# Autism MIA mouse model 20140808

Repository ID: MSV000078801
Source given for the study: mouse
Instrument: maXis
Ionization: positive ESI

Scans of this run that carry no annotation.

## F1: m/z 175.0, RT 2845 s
"m/z (Th)","Relative"
"89.0","353"
"107.0","311"
"131.9","359"
"134.0","371"
"135.0","329"
"142.6","323"
"143.0","455"
"144.5","359"
"149.5","329"
"150.0","431"
"157.0","634"
"158.0","473"
"158.0","999"
"175.0","359"

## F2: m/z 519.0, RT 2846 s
"m/z (Th)","Relative"
"107.0","550"
"140.4","522"
"394.2","458"
"426.9","513"
"448.3","522"
"466.8","532"
"473.8","495"
"477.8","541"
"480.5","477"
"498.5","578"
"500.5","513"
"507.5","871"
"508.0","953"
"519.0","999"

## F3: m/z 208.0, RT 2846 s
"m/z (Th)","Relative"
"100.7","220"
"136.5","223"
"139.0","223"
"163.4","223"
"165.5","348"
"167.0","265"
"174.9","254"
"175.0","428"
"176.0","454"
"179.5","223"
"185.0","999"
"187.0","276"
"195.5","250"
"196.5","246"

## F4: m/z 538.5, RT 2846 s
"m/z (Th)","Relative"
"360.8","208"
"392.9","233"
"398.1","251"
"399.3","229"
"401.9","183"
"464.9","236"
"480.5","258"
"481.0","200"
"498.5","999"
"501.0","236"
"506.8","229"
"507.5","827"
"508.0","183"
"516.5","304"

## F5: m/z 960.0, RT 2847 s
"m/z (Th)","Relative"
"288.9","182"
"727.6","226"
"750.7","191"
"756.7","142"
"777.5","146"
"782.6","240"
"789.7","169"
"856.5","182"
"885.7","155"
"889.2","186"
"913.5","142"
"922.0","186"
"944.0","138"
"960.0","999"

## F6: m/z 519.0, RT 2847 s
"m/z (Th)","Relative"
"368.8","352"
"443.8","268"
"453.8","335"
"455.8","318"
"458.4","290"
"464.8","368"
"466.4","324"
"480.5","290"
"481.5","346"
"489.8","279"
"498.5","999"
"499.8","346"
"507.5","435"
"507.5","273"

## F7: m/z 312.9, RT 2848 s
"m/z (Th)","Relative"
"161.5","419"
"201.9","433"
"210.9","397"
"260.9","676"
"261.9","455"
"269.9","830"
"271.4","485"
"277.9","617"
"278.9","661"
"282.5","463"
"294.9","933"
"299.9","507"
"300.9","852"
"312.9","999"

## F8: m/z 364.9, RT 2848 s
"m/z (Th)","Relative"
"248.9","910"
"272.9","599"
"298.4","611"
"314.4","621"
"315.9","644"
"316.9","633"
"320.9","644"
"323.9","843"
"323.9","843"
"325.9","655"
"328.9","999"
"330.9","633"
"343.9","666"
"346.9","621"

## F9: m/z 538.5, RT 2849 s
"m/z (Th)","Relative"
"169.0","198"
"236.2","228"
"339.5","323"
"455.1","224"
"455.8","209"
"480.5","330"
"498.5","790"
"507.5","999"
"507.5","232"
"510.0","543"
"516.5","296"
"519.0","395"
"519.0","357"
"523.8","296"

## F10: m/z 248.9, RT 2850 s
"m/z (Th)","Relative"
"164.0","481"
"177.4","359"
"179.1","374"
"179.4","410"
"185.9","424"
"192.9","424"
"200.9","374"
"203.9","999"
"207.0","367"
"208.9","862"
"212.9","374"
"217.9","402"
"227.0","410"
"241.5","446"

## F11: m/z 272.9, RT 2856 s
"m/z (Th)","Relative"
"198.9","463"
"199.9","129"
"216.9","357"
"235.0","999"
"240.0","186"
"242.9","136"
"245.0","140"
"250.0","134"
"253.0","182"
"257.9","143"
"258.0","191"
"260.4","134"
"260.9","138"
"265.9","150"

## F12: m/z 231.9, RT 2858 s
"m/z (Th)","Relative"
"153.0","500"
"155.0","524"
"158.9","822"
"190.4","459"
"191.9","709"
"194.0","556"
"198.2","483"
"198.9","660"
"208.4","685"
"210.9","999"
"214.9","685"
"216.9","532"
"217.4","500"
"227.0","459"

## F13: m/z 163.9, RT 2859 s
"m/z (Th)","Relative"
"100.9","285"
"115.0","209"
"116.0","256"
"121.5","290"
"125.0","331"
"134.0","999"
"134.9","290"
"135.5","261"
"137.1","302"
"141.0","267"
"143.0","546"
"143.5","314"
"154.9","226"
"155.5","314"

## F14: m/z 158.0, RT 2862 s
"m/z (Th)","Relative"
"93.1","169"
"106.5","230"
"107.0","178"
"107.0","415"
"107.5","204"
"116.0","178"
"117.0","402"
"125.0","571"
"134.0","999"
"134.5","195"
"143.0","357"
"152.0","188"
"154.9","214"
"155.5","204"

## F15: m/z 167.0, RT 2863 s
"m/z (Th)","Relative"
"59.6","379"
"80.7","416"
"114.5","365"
"116.0","489"
"126.0","999"
"127.0","379"
"132.0","401"
"132.5","401"
"138.1","430"
"153.5","416"
"155.0","438"
"157.1","350"
"159.5","408"
"164.5","737"

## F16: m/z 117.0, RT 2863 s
"m/z (Th)","Relative"
"98.5","999"
"116.9","326"

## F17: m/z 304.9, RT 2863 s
"m/z (Th)","Relative"
"209.9","364"
"220.9","341"
"224.9","347"
"227.9","572"
"230.9","606"
"242.2","335"
"245.9","358"
"247.6","364"
"251.9","323"
"263.9","999"
"265.9","318"
"279.9","341"
"292.6","410"
"294.4","347"

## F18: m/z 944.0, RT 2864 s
"m/z (Th)","Relative"
"239.2","208"
"271.1","217"
"577.4","139"
"769.7","134"
"798.7","227"
"808.7","250"
"850.2","166"
"863.1","240"
"871.5","264"
"872.1","157"
"880.6","291"
"881.2","162"
"944.0","999"
"944.2","130"

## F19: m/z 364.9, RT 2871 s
"m/z (Th)","Relative"
"301.4","305"
"305.9","394"
"313.8","328"
"315.9","560"
"319.9","344"
"323.9","999"
"326.4","328"
"332.9","328"
"332.9","328"
"339.9","311"
"344.4","372"
"344.4","294"
"358.9","344"
"365.2","344"

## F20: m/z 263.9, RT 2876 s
"m/z (Th)","Relative"
"116.2","370"
"153.0","376"
"182.9","356"
"219.9","390"
"230.9","486"
"231.9","356"
"235.0","602"
"239.9","390"
"244.9","999"
"245.9","363"
"248.6","417"
"257.4","370"
"258.8","349"
"263.9","479"

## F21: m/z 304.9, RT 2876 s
"m/z (Th)","Relative"
"180.0","223"
"195.9","223"
"212.9","223"
"227.9","304"
"237.9","326"
"245.9","429"
"260.9","214"
"263.9","999"
"265.9","369"
"270.1","232"
"274.9","249"
"279.9","219"
"281.9","476"
"302.9","360"

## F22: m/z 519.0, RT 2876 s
"m/z (Th)","Relative"
"398.5","425"
"415.2","432"
"437.8","425"
"439.8","462"
"441.9","395"
"487.9","432"
"489.5","410"
"490.1","432"
"495.8","447"
"498.5","805"
"505.5","418"
"507.5","455"
"508.0","999"
"510.6","418"

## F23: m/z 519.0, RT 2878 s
"m/z (Th)","Relative"
"348.5","231"
"353.6","188"
"391.8","188"
"398.8","195"
"411.3","198"
"419.2","191"
"423.5","244"
"454.5","221"
"492.4","208"
"498.5","999"
"507.5","772"
"508.0","247"
"508.0","191"
"519.0","195"

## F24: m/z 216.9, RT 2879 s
"m/z (Th)","Relative"
"173.0","377"
"181.5","352"
"182.9","396"
"191.9","371"
"192.4","741"
"192.5","408"
"196.5","396"
"200.9","999"
"201.4","616"
"203.0","685"
"205.5","402"
"209.5","377"
"210.0","371"
"213.0","396"

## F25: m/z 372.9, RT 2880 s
"m/z (Th)","Relative"
"311.9","530"
"318.9","482"
"320.4","408"
"326.4","401"
"333.0","374"
"333.8","367"
"334.2","374"
"336.9","387"
"338.9","659"
"350.9","367"
"354.9","999"
"355.9","571"
"356.9","462"
"372.9","686"

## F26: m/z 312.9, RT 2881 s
"m/z (Th)","Relative"
"249.9","194"
"258.9","314"
"270.9","218"
"276.9","390"
"278.4","181"
"281.9","197"
"288.6","212"
"291.9","298"
"292.9","224"
"294.9","999"
"296.9","184"
"296.9","200"
"309.3","206"
"312.9","384"

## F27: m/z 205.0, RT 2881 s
"m/z (Th)","Relative"
"121.0","195"
"139.0","187"
"156.0","255"
"167.0","206"
"173.0","191"
"175.0","191"
"179.0","217"
"182.5","236"
"185.0","999"
"188.0","198"
"192.4","202"
"194.9","206"
"196.5","255"
"197.9","202"
